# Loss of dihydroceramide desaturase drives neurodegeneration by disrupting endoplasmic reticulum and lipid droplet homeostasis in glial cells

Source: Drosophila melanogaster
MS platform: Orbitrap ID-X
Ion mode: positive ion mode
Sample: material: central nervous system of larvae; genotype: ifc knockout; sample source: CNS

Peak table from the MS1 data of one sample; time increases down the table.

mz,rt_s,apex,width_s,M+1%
614.484,919,3.5e4,46,-
833.674,919,2.0e5,5,45
732.603,919,1.3e5,5,38
1472.067,919,1.0e5,5,92
881.512,919,1.0e5,7,57
577.469,919,1.0e5,10,-
431.384,919,9.8e4,16,-
784.486,919,8.8e4,8,59
744.548,919,8.2e4,2,-
854.009,919,7.9e4,4,65
751.526,919,7.5e4,5,84
732.613,919,7.3e4,5,33
884.493,919,7.1e4,8,45
1035.493,919,5.5e4,6,73
875.497,919,5.3e4,6,-
924.650,919,5.2e4,6,41
852.507,919,5.0e4,5,-
909.521,919,5.0e4,5,-
813.497,919,4.8e4,6,-
864.499,919,4.8e4,7,-
947.469,919,4.6e4,8,-
521.327,919,3.9e4,3,-
832.505,919,3.8e4,46,-
891.513,919,3.5e4,5,-
581.406,919,3.2e4,3,-
593.442,919,3.2e4,3,-
1494.048,919,3.2e4,5,100
1053.423,919,3.2e4,12,-
1109.818,920,6.0e4,4,-
385.754,920,4.5e4,5,-
1467.108,920,9.8e4,4,26
841.519,920,7.9e4,5,53
792.613,920,7.8e4,5,-
1120.307,920,6.3e4,3,95
890.510,920,5.6e4,8,-
949.474,920,5.6e4,4,-
924.491,920,5.5e4,7,-
1121.813,920,5.2e4,2,-
1230.774,920,4.8e4,3,-
478.438,920,3.7e4,8,-
897.470,920,3.3e4,9,-
680.546,921,1.8e5,6,43
812.494,921,1.2e5,7,-
853.508,921,7.9e4,7,-
1486.081,921,6.1e4,3,60
901.483,921,4.8e4,6,59
786.526,921,4.6e4,4,-
1150.426,921,3.7e4,9,-
1208.290,921,3.5e4,2,141
612.374,921,3.4e4,6,-
750.625,921,3.1e4,4,-
906.987,921,3.1e4,3,-
755.037,922,1.8e5,6,24
816.506,922,1.5e5,8,37
974.463,922,1.3e5,10,44
708.577,922,1.1e5,3,30
908.517,922,1.0e5,8,-
743.544,922,9.0e4,5,102
946.466,922,7.3e4,7,-
1128.444,922,5.0e4,8,53
855.487,922,4.8e4,5,53
1163.298,922,4.7e4,3,-
1120.808,922,4.3e4,5,-
705.519,922,4.0e4,5,-
861.491,922,3.9e4,7,-
814.492,922,3.8e4,7,61
1209.293,922,3.7e4,3,-
752.530,922,3.5e4,2,-
785.521,922,3.3e4,5,80
794.016,922,3.0e4,4,88
874.490,922,3.0e4,6,-
733.588,922,9.8e4,6,-
1109.316,922,6.3e4,4,63
968.447,922,6.0e4,10,40
862.589,922,5.7e4,8,48
833.496,922,4.7e4,8,-
1106.462,922,4.4e4,6,-
850.500,922,3.9e4,3,75
920.557,922,3.7e4,3,-
865.001,922,4.6e4,8,89
861.993,923,3.2e4,7,-
732.592,925,1.3e5,2,-
1059.440,925,4.4e4,9,-
634.535,925,3.3e4,6,-
646.544,925,1.7e5,5,44
880.619,925,4.2e4,6,36
462.845,925,3.1e4,9,-
603.477,926,7.7e4,6,39
589.461,927,8.0e4,7,32
567.405,927,7.3e4,5,37
683.510,928,3.3e4,5,-
1024.620,928,3.1e4,4,-
837.620,929,6.3e4,6,51
1083.491,929,3.6e4,5,-
1061.510,929,3.5e4,8,-
907.528,929,9.4e4,6,-
686.473,930,6.9e4,7,46
1490.113,931,1.2e5,4,86
758.517,931,1.1e5,3,-
958.521,931,7.3e4,7,-
638.535,931,6.9e4,5,-
611.508,931,6.6e4,2,-
360.362,931,4.7e4,3,-
908.531,931,4.6e4,6,-
798.529,931,4.5e4,6,-
1423.054,931,4.4e4,3,-
766.532,931,3.2e4,12,-
485.290,931,3.1e4,2,-
964.584,931,2.9e4,4,-
860.693,931,9.9e4,7,42
610.504,931,9.2e4,4,-
627.216,931,8.9e4,6,-
814.640,931,7.1e4,5,75
756.554,931,6.9e4,3,-
1159.833,931,6.2e4,7,-
770.563,931,5.9e4,4,-
398.762,931,5.3e4,6,-
901.512,931,4.3e4,10,-
760.614,931,3.7e4,3,-
939.495,931,3.0e4,7,-
979.500,932,1.3e5,10,28
1154.459,932,5.7e4,8,-
1236.825,932,5.0e4,3,-
1176.441,932,4.0e4,7,-
847.680,932,3.9e4,7,-
584.473,932,3.8e4,11,-
809.591,932,3.5e4,5,-
944.489,932,3.2e4,6,-
1062.513,932,3.0e4,2,-
879.524,932,7.9e4,7,110
767.542,932,3.7e4,7,-
831.658,932,3.1e4,6,-
859.689,932,1.9e5,7,-
866.532,932,1.9e5,10,33
934.533,932,8.5e4,8,-
1160.334,932,5.0e4,5,-
656.400,932,3.3e4,10,-
1161.812,932,3.2e4,2,-
781.052,933,1.8e5,8,22
626.215,933,1.7e5,5,-
881.281,933,1.4e5,5,-
842.521,933,1.3e5,9,78
1000.478,933,1.3e5,8,-
769.559,933,1.2e5,4,125
777.542,933,9.9e4,5,71
935.536,933,8.7e4,4,-
916.526,933,7.7e4,2,-
888.605,933,7.3e4,6,64
1492.121,933,6.7e4,5,-
994.463,933,6.7e4,9,-
757.557,933,5.9e4,1,-
973.487,933,5.8e4,2,-
1148.339,933,5.3e4,4,146
863.648,933,5.0e4,3,-
900.505,933,4.9e4,4,-
1247.815,933,3.7e4,4,-
527.435,933,2.9e4,3,-
759.605,933,1.6e5,8,-
848.538,933,2.2e5,9,52
807.585,933,1.3e5,8,-
838.510,933,9.3e4,9,-
728.522,933,6.6e4,6,-
859.511,933,6.5e4,9,-
1159.331,933,6.1e4,5,-
950.506,933,5.5e4,2,-
765.537,933,5.5e4,8,-
628.213,933,5.2e4,5,-
800.476,933,4.2e4,6,-
878.261,934,1.8e5,5,-
879.260,934,1.6e5,6,41
882.280,934,8.1e4,5,40
890.514,934,6.8e4,5,56
731.535,934,6.4e4,3,-
807.495,934,6.2e4,8,-
537.379,934,5.2e4,5,-
933.514,934,4.6e4,8,-
938.491,934,4.5e4,7,-
982.455,934,4.4e4,7,-
887.507,934,4.1e4,6,-
1160.836,934,4.0e4,3,-
888.509,934,4.0e4,4,-
911.513,934,3.9e4,4,-
1247.312,934,3.8e4,3,-
952.578,934,3.7e4,12,-
877.017,934,3.5e4,9,-
840.512,934,3.5e4,7,-
672.411,934,3.4e4,4,-
779.522,934,3.4e4,3,62
995.465,934,3.0e4,7,-
758.517,935,8.0e4,6,59
785.513,935,1.9e5,9,21
806.492,935,1.1e5,9,-
891.277,935,1.1e5,5,-
892.278,935,9.9e4,5,67
523.601,935,9.6e4,8,-
972.481,935,7.3e4,9,-
910.508,935,6.2e4,7,-
808.589,935,5.9e4,8,-
1001.482,935,5.7e4,10,-
960.473,935,5.6e4,8,71
